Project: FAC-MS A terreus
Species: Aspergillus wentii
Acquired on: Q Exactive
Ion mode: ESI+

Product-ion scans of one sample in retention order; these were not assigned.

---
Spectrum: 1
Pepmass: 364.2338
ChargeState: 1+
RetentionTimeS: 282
peaks:
  70.0657: 16
  140.0815: 100
  141.0847: 5
  158.0921: 3
  158.9961: 4
  185.0416: 3
  203.0521: 10
  245.0737: 4
  246.1119: 4
  288.1333: 4
  305.1599: 23
  306.1635: 4

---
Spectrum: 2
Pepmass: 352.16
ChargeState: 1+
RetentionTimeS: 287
peaks:
  69.0704: 6
  72.0813: 100
  86.0968: 14
  89.1077: 27
  149.9949: 4
  168.0054: 20
  171.0624: 4
  174.9910: 8
  185.1644: 10
  202.1909: 60
  203.1945: 6
  220.1187: 9
  232.9737: 4
  232.9962: 8
  236.0678: 85
  237.0712: 7
  335.1358: 11
  352.1623: 34

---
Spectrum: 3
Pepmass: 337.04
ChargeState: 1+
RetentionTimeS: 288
peaks:
  72.0813: 4
  156.9804: 25
  158.9961: 7
  174.9910: 40
  178.9623: 4
  179.0787: 5
  193.0015: 8
  196.9729: 7
  203.0520: 5
  217.0014: 100
  218.0048: 5
  222.0519: 3
  235.0119: 10
  258.1563: 7

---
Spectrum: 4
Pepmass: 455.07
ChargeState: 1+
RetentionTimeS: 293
peaks:
  156.9804: 10
  174.9910: 11
  217.0014: 100
  218.0047: 6
  235.0119: 9
  277.0224: 13
  337.0434: 3

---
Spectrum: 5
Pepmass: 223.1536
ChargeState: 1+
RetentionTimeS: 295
peaks:
  59.0498: 48
  61.0403: 10
  103.0755: 49
  149.0230: 100
  150.0263: 7
  177.0542: 13
  182.0293: 3

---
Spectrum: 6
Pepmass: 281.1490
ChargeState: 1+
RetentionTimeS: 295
peaks:
  60.0815: 2
  134.0598: 1
  149.0232: 1
  176.0702: 1
  235.1435: 16
  236.1470: 2
  281.1488: 100

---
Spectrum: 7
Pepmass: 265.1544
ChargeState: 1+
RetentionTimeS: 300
peaks:
  60.0815: 1
  219.1487: 20
  220.1523: 2
  265.1540: 100

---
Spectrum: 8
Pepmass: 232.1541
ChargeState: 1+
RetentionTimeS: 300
peaks:
  60.0815: 10
  85.0288: 100
  86.0322: 4
  173.0806: 18
  232.1539: 45

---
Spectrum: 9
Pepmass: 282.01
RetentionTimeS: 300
peaks:
  60.0814: 13
  107.0492: 4
  134.0597: 13
  176.0700: 7
  235.1434: 100
  236.1469: 17

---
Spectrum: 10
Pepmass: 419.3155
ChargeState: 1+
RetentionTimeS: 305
peaks:
  57.0706: 15
  70.0656: 4
  71.0861: 36
  85.1016: 20
  108.0445: 8
  118.0862: 3
  149.0231: 100
  150.0265: 5
  151.0750: 5
  180.9743: 4
  198.9849: 7
  240.9951: 8

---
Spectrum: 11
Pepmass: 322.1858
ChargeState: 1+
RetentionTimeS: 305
peaks:
  69.0704: 3
  98.9755: 16
  116.9859: 7
  142.9477: 22
  157.0491: 8
  158.9961: 100
  170.9960: 22
  177.0066: 12
  189.0065: 4
  219.0171: 8
  221.9915: 4
  237.0272: 5
  282.0125: 30
  300.0228: 6

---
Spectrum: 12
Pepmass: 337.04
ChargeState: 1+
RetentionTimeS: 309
peaks:
  60.0815: 4
  69.0705: 3
  95.0858: 4
  154.9413: 4
  156.9805: 28
  158.9961: 9
  172.9520: 4
  174.9910: 52
  178.9624: 9
  193.0016: 12
  196.9729: 17
  217.0015: 100
  218.0048: 5
  235.0120: 8
  254.9575: 12
  258.1567: 7
  272.9683: 5
  296.0795: 5

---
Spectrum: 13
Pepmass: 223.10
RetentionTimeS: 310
peaks:
  59.0498: 91
  89.0600: 4
  103.0754: 100
  104.0788: 3
  149.0229: 65
  150.0262: 4
  177.0541: 9

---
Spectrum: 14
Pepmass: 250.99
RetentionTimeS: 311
peaks:
  59.0498: 18
  81.0703: 5
  95.0858: 5
  120.0569: 21
  149.0230: 92
  152.0463: 13
  161.0957: 6
  162.0987: 12
  163.0749: 7
  177.0542: 8
  191.1789: 3
  219.0282: 9
  223.9762: 22
  241.9867: 100
  250.9870: 36

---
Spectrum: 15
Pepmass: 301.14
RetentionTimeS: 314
peaks:
  119.0491: 7
  156.9804: 10
  174.9909: 20
  193.0015: 4
  203.0521: 3
  269.0436: 100
  270.0469: 16
  283.0592: 15

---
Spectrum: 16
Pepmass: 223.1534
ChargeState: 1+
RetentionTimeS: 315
peaks:
  59.0498: 94
  89.0601: 3
  103.0755: 100
  104.0789: 4
  149.0230: 69
  150.0263: 5
  177.0542: 9

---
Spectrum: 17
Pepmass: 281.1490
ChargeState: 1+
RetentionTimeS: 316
peaks:
  57.0706: 1
  58.0740: 1
  60.0815: 2
  81.0704: 1
  98.9756: 1
  107.0494: 1
  134.0599: 1
  149.0231: 9
  150.0265: 9
  151.0278: 1
  154.9414: 1
  158.9962: 3
  172.9521: 1
  176.0704: 1
  235.1437: 17
  236.1472: 2
  240.2317: 1
  281.1490: 100

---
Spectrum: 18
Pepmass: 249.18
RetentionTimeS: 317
peaks:
  118.0777: 20
  133.1009: 5
  150.0672: 11
  160.1243: 10
  161.0957: 100
  162.0989: 10
  176.1192: 8
  179.9903: 3
  184.9692: 10
  189.0905: 4
  203.1061: 7
  231.1010: 8

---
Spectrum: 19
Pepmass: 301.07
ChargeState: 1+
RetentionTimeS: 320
peaks:
  119.0491: 4
  156.9804: 5
  158.9960: 4
  174.9909: 10
  269.0436: 100
  270.0469: 15
  283.0592: 17
  301.0699: 13

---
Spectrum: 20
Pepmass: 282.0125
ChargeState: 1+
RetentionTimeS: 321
peaks:
  60.0814: 15
  95.0858: 5
  98.9755: 14
  116.9859: 5
  134.0597: 13
  136.9306: 7
  149.0231: 6
  150.0264: 9
  151.0276: 10
  154.9412: 21
  158.9960: 33
  170.9958: 6
  172.9518: 20
  176.0701: 9
  177.9573: 7
  195.9681: 5
  235.1434: 100
  236.1471: 16

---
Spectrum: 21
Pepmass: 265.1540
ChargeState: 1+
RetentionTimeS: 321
peaks:
  101.9500: 2
  119.9604: 3
  122.0712: 3
  137.9707: 2
  142.9761: 6
  154.9413: 3
  160.9866: 4
  172.9519: 3
  177.0907: 2
  177.9573: 1
  179.9902: 1
  201.9593: 1
  206.0141: 2
  219.1487: 19
  220.1172: 1
  220.1521: 2
  241.9870: 1
  265.1540: 100

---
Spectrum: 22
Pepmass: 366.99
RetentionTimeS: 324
peaks:
  88.0760: 14
  101.9501: 3
  151.0750: 5
  183.9524: 16
  203.0520: 100
  204.0554: 6
  301.9085: 4
  327.0765: 6

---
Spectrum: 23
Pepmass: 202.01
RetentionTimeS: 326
peaks:
  101.9500: 80
  115.0389: 4
  119.9603: 100
  133.0492: 4
  137.9706: 63
  142.9760: 65
  155.9811: 4
  157.0491: 7
  160.9865: 39
  179.9901: 3
  184.0963: 8

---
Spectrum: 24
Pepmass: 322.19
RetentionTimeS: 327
peaks:
  98.9756: 17
  116.9859: 7
  142.9478: 15
  149.0230: 3
  157.0492: 7
  158.9961: 100
  170.9960: 29
  177.0066: 13
  182.9961: 3
  189.0066: 6
  219.0171: 9
  221.9915: 4
  237.0275: 5
  264.0020: 4
  282.0126: 34
  300.0228: 8

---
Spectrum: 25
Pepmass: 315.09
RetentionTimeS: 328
peaks:
  84.0811: 4
  84.9601: 3
  91.0546: 70
  92.0579: 40
  149.0230: 25
  149.0594: 5
  150.0263: 19
  174.9910: 8
  193.0016: 3
  283.0593: 100
  284.0626: 15
  297.1477: 4
  300.0618: 3

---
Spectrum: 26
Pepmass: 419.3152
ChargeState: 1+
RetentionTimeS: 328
peaks:
  57.0706: 19
  71.0861: 38
  85.1016: 21
  149.0230: 100
  150.0263: 6

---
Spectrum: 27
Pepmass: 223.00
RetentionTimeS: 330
peaks:
  59.0498: 73
  61.0403: 3
  103.0755: 79
  149.0230: 100
  150.0263: 6
  177.0542: 14

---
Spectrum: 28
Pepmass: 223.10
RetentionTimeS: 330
peaks:
  59.0498: 67
  103.0755: 71
  149.0230: 100
  150.0264: 7
  177.0542: 13

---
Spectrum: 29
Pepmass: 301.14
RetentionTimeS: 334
peaks:
  158.9961: 3
  174.9909: 6
  203.0521: 3
  269.0436: 100
  270.0470: 15
  283.0592: 18
  301.1402: 4

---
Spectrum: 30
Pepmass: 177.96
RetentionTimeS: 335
peaks:
  59.0498: 4
  73.0290: 4
  85.0288: 4
  101.9501: 22
  115.0390: 4
  119.9604: 27
  128.9506: 3
  137.9707: 16
  142.9761: 12
  149.0230: 100
  150.0263: 12
  160.9866: 8

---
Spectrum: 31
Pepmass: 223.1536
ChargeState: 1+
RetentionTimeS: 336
peaks:
  59.0498: 42
  103.0755: 42
  149.0230: 100
  150.0263: 7
  177.0542: 14

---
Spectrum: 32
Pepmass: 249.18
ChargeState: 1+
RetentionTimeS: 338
peaks:
  118.0777: 23
  129.0031: 3
  133.1010: 5
  150.0673: 14
  160.1243: 12
  161.0957: 100
  162.0991: 11
  176.1193: 8
  179.9903: 3
  184.9692: 9
  189.0907: 3
  203.1063: 5
  231.1012: 6

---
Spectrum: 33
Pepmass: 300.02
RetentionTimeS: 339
peaks:
  98.9756: 7
  116.9860: 3
  158.9962: 37
  170.9961: 10
  174.9912: 4
  177.0066: 5
  198.9848: 4
  203.0522: 5
  269.0438: 100
  282.0126: 10
  283.0594: 17
  284.0674: 8

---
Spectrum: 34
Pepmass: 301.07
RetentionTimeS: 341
peaks:
  158.9961: 9
  174.9910: 5
  198.9847: 3
  203.0521: 4
  269.0437: 100
  270.0470: 15
  283.0593: 16
  301.0699: 17

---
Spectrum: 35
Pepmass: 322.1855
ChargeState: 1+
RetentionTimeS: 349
peaks:
  98.9756: 17
  116.9860: 7
  142.9388: 3
  142.9478: 10
  149.0231: 3
  157.0493: 3
  158.9962: 100
  170.9961: 25
  177.0067: 13
  189.0066: 5
  219.0172: 9
  221.9916: 3
  237.0277: 5
  282.0127: 33
  300.0230: 7

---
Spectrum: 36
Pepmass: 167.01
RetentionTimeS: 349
peaks:
  67.0548: 4
  69.0341: 5
  84.9601: 100
  102.9704: 29
  105.9631: 4
  107.0856: 4
  111.0206: 6
  111.0917: 4
  120.0807: 10
  120.9808: 6
  121.1010: 4
  125.9861: 12
  126.9987: 4
  145.0091: 15
  149.0230: 7
  149.0445: 5
  149.1321: 3

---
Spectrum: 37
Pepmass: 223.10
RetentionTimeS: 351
peaks:
  59.0498: 12
  103.0755: 13
  149.0230: 100
  150.0263: 7
  177.0542: 14

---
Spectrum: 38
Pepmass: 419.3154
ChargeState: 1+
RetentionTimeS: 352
peaks:
  57.0706: 17
  71.0861: 37
  85.1016: 19
  149.0230: 100
  150.0264: 6
  203.0521: 3

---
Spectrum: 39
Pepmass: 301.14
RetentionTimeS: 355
peaks:
  158.9962: 4
  180.9744: 3
  198.9849: 5
  203.0522: 3
  269.0439: 100
  270.0473: 15
  283.0596: 14
  301.1404: 5

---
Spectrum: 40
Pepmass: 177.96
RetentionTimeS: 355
peaks:
  59.0498: 4
  69.0340: 3
  73.0289: 4
  85.0288: 4
  101.9500: 22
  115.0389: 4
  119.9603: 27
  128.9505: 8
  135.9450: 3
  137.9706: 16
  142.9760: 13
  149.0229: 100
  150.0262: 12
  160.9865: 9

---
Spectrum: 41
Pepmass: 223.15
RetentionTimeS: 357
peaks:
  59.0498: 11
  103.0755: 12
  149.0230: 100
  150.0263: 8
  177.0542: 14

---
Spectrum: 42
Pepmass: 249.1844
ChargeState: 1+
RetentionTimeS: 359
peaks:
  118.0777: 21
  129.0031: 11
  133.1009: 4
  143.0186: 6
  147.0135: 4
  150.0672: 11
  160.1243: 9
  161.0957: 100
  162.0990: 9
  176.1192: 8
  184.9692: 13
  189.0240: 9
  189.0905: 4
  203.1060: 4
  231.1009: 6
  249.1841: 4

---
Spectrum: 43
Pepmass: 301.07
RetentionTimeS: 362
peaks:
  98.9756: 4
  158.9962: 14
  170.9961: 5
  180.9743: 4
  198.9848: 7
  203.0521: 4
  269.0438: 100
  270.0471: 15
  282.0127: 4
  283.0594: 12
  301.0702: 16

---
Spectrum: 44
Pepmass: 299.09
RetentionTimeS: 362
peaks:
  81.0703: 2
  95.0858: 2
  98.9756: 9
  109.1013: 2
  116.9859: 4
  158.9962: 47
  170.9961: 11
  174.9908: 2
  177.0066: 6
  182.9961: 2
  189.0065: 2
  219.0173: 4
  237.0278: 2
  258.0642: 4
  276.0750: 3
  282.0125: 13
  284.0671: 7
  299.0908: 100

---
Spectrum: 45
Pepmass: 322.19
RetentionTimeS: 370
peaks:
  98.9756: 19
  116.9859: 8
  142.9478: 7
  149.0231: 5
  157.0493: 9
  158.9962: 100
  170.9961: 23
  177.0067: 13
  182.9962: 3
  189.0067: 4
  219.0172: 9
  221.9917: 4
  237.0276: 4
  282.0126: 32
  300.0232: 8

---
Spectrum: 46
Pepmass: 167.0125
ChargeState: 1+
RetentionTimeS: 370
peaks:
  84.9601: 100
  102.9705: 30
  105.9631: 3
  111.0206: 3
  120.0808: 3
  120.9808: 6
  125.9861: 11
  145.0091: 6
  149.0231: 4

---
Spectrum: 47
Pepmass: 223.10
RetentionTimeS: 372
peaks:
  59.0498: 12
  103.0755: 13
  149.0229: 100
  150.0262: 6
  177.0541: 13

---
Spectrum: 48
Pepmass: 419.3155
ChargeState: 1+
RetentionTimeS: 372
peaks:
  57.0706: 17
  71.0861: 36
  85.1015: 19
  149.0230: 100
  150.0263: 6

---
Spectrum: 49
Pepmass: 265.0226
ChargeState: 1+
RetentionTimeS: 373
peaks:
  84.9601: 9
  85.0764: 9
  98.9755: 42
  116.9859: 24
  136.9307: 14
  144.9804: 75
  154.9412: 62
  158.9960: 100
  162.9909: 14
  170.9960: 37
  172.9518: 57
  177.0066: 16
  177.0906: 14
  177.9572: 20
  195.9676: 15
  205.0014: 11
  206.0141: 21
  219.0172: 10

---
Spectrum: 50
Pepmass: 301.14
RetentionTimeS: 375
peaks:
  158.9962: 4
  180.9743: 4
  198.9849: 6
  203.0522: 3
  236.9406: 4
  269.0439: 100
  270.0472: 15
  283.0595: 12
  301.1404: 7

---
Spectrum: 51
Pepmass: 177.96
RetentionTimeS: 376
peaks:
  59.0499: 4
  69.0341: 3
  73.0290: 4
  85.0289: 4
  101.9501: 19
  115.0391: 4
  119.9605: 22
  128.9507: 8
  135.9452: 3
  137.9708: 13
  142.9762: 11
  149.0231: 100
  150.0264: 13
  154.9414: 4
  160.9867: 7

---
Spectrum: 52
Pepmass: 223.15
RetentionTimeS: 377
peaks:
  59.0499: 12
  103.0756: 12
  149.0230: 100
  150.0263: 8
  177.0543: 14

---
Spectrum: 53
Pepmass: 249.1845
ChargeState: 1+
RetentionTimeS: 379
peaks:
  118.0777: 22
  129.0031: 20
  133.1010: 4
  143.0187: 11
  147.0135: 7
  150.0673: 13
  155.0186: 4
  159.0134: 4
  160.1243: 10
  161.0957: 100
  162.0991: 12
  176.1192: 8
  179.9903: 4
  184.9692: 14
  189.0241: 15
  203.1061: 4
  231.1009: 6
  249.1842: 4

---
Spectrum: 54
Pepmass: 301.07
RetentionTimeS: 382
peaks:
  158.9961: 12
  180.9742: 4
  198.9847: 6
  236.9407: 4
  269.0437: 100
  270.0470: 15
  283.0594: 9
  301.0701: 13

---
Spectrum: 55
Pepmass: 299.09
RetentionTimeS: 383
peaks:
  69.0704: 1
  81.0704: 1
  95.0858: 2
  98.9755: 6
  116.9859: 3
  158.9961: 28
  170.9960: 8
  174.9908: 1
  177.0066: 5
  189.0065: 1
  219.0169: 3
  237.0280: 1
  258.0654: 1
  281.1528: 1
  282.0124: 9
  284.0671: 8
  285.0714: 1
  299.0907: 100

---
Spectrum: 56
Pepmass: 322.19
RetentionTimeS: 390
peaks:
  98.9755: 19
  116.9858: 7
  142.9476: 6
  149.0229: 7
  157.0491: 15
  158.9960: 100
  170.9959: 27
  177.0065: 12
  182.9961: 3
  189.0065: 6
  201.0065: 3
  219.0170: 8
  221.9915: 5
  237.0274: 6
  264.0023: 3
  282.0124: 35
  300.0227: 8

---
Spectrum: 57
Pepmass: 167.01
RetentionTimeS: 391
peaks:
  84.9601: 100
  102.9705: 30
  120.9808: 7
  125.9862: 12
  145.0092: 4

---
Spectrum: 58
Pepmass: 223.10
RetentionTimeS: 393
peaks:
  59.0498: 11
  103.0755: 12
  149.0230: 100
  150.0263: 7
  177.0542: 14

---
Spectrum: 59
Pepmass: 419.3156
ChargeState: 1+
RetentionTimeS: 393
peaks:
  57.0706: 18
  71.0861: 37
  85.1016: 18
  149.0231: 100
  150.0262: 6

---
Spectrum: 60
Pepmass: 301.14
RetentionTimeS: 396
peaks:
  180.9743: 4
  198.9848: 5
  269.0438: 100
  270.0470: 15
  283.0595: 9
  301.1404: 6

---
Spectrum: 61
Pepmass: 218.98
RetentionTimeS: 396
peaks:
  89.0600: 4
  90.0553: 12
  131.0013: 5
  133.0169: 4
  136.9308: 24
  147.0325: 6
  154.9412: 100
  172.9518: 79
  173.0480: 4
  177.9571: 6
  178.0018: 7
  184.0964: 5
  190.9623: 8
  191.0586: 10
  195.9677: 3
  202.1069: 7

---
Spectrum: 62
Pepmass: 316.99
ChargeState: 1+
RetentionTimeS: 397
peaks:
  136.9309: 11
  154.9414: 39
  158.9964: 8
  172.9520: 36
  174.9912: 8
  196.9519: 100
  214.9624: 52
  215.1064: 40
  234.8980: 12
  234.9078: 13
  252.9081: 14
  252.9183: 31
  256.9737: 7
  270.9305: 7
  284.0627: 17
  285.0388: 56
  285.1843: 8
  286.0423: 8

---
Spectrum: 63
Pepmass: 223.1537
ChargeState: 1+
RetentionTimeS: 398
peaks:
  59.0498: 11
  103.0755: 10
  149.0230: 100
  150.0262: 7
  177.0542: 15

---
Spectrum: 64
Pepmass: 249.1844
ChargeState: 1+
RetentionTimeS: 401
peaks:
  118.0777: 22
  129.0032: 18
  133.1010: 4
  143.0186: 12
  147.0135: 5
  150.0673: 14
  155.0186: 3
  159.0135: 4
  160.1243: 12
  161.0957: 100
  162.0990: 10
  176.1193: 7
  179.9904: 4
  184.9693: 14
  189.0241: 16
  203.1062: 4
  231.1010: 5

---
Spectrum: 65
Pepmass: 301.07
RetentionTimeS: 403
peaks:
  158.9961: 7
  180.9743: 3
  198.9847: 6
  236.9405: 4
  269.0437: 100
  270.0471: 15
  283.0594: 10
  301.0701: 11

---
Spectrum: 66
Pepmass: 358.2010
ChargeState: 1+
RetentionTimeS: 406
peaks:
  57.0706: 4
  87.0445: 17
  91.0546: 53
  115.0390: 23
  149.0231: 41
  154.9413: 6
  158.9962: 13
  196.9519: 100
  214.9623: 45
  226.9624: 9
  250.1881: 6
  256.9626: 4
  256.9738: 20
  282.0126: 5
  316.9824: 21
  334.9937: 8
  341.0930: 23
  342.0961: 5

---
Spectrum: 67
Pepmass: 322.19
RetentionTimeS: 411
peaks:
  69.0704: 4
  98.9755: 19
  116.9858: 6
  142.9476: 4
  149.0229: 7
  157.0490: 16
  158.9960: 100
  170.9959: 25
  174.9908: 3
  177.0064: 13
  182.9961: 4
  189.0066: 5
  219.0168: 8
  221.9913: 4
  237.0273: 5
  264.0018: 4
  282.0122: 29
  300.0229: 7

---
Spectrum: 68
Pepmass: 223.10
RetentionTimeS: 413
peaks:
  59.0498: 11
  103.0756: 11
  149.0230: 100
  150.0263: 7
  177.0542: 14

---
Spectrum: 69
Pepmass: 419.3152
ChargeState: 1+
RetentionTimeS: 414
peaks:
  57.0706: 18
  71.0860: 38
  85.1015: 18
  149.0229: 100
  150.0264: 6

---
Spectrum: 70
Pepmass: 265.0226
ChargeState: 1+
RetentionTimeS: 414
peaks:
  84.9601: 9
  98.9756: 37
  116.9859: 28
  136.9308: 11
  144.9805: 77
  154.9413: 44
  158.9961: 100
  162.9910: 18
  170.9961: 39
  172.9519: 37
  177.0066: 16
  177.0906: 11
  177.9573: 14
  189.0063: 10
  195.9678: 10
  205.0014: 11
  206.0142: 10
  219.0171: 10

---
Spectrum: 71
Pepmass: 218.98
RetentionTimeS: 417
peaks:
  89.0600: 4
  90.0553: 8
  131.0013: 4
  133.0170: 4
  136.9308: 23
  147.0324: 7
  154.9412: 100
  172.9518: 84
  173.0481: 5
  177.0065: 3
  177.9572: 6
  178.0019: 7
  184.0963: 4
  190.9622: 9
  191.0585: 14
  195.9677: 4
  196.0124: 3
  202.1071: 5

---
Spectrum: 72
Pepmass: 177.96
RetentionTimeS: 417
peaks:
  59.0498: 4
  73.0290: 4
  85.0288: 4
  101.9501: 11
  115.0390: 3
  119.9604: 14
  128.9506: 9
  135.9451: 4
  137.9707: 9
  142.9761: 7
  149.0230: 100
  150.0263: 13
  154.9413: 4
  160.9866: 4

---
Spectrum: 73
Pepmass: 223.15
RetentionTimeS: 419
peaks:
  59.0498: 11
  103.0755: 11
  149.0230: 100
  150.0263: 8
  177.0542: 14

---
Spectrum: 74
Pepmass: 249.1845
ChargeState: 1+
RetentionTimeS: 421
peaks:
  118.0777: 23
  129.0031: 17
  133.1010: 5
  143.0187: 11
  147.0136: 6
  150.0673: 14
  155.0186: 4
  159.0136: 4
  160.1244: 10
  161.0957: 100
  162.0990: 10
  176.1194: 7
  179.9902: 3
  184.9692: 12
  189.0240: 14
  189.0908: 3
  203.1063: 5
  231.1011: 5
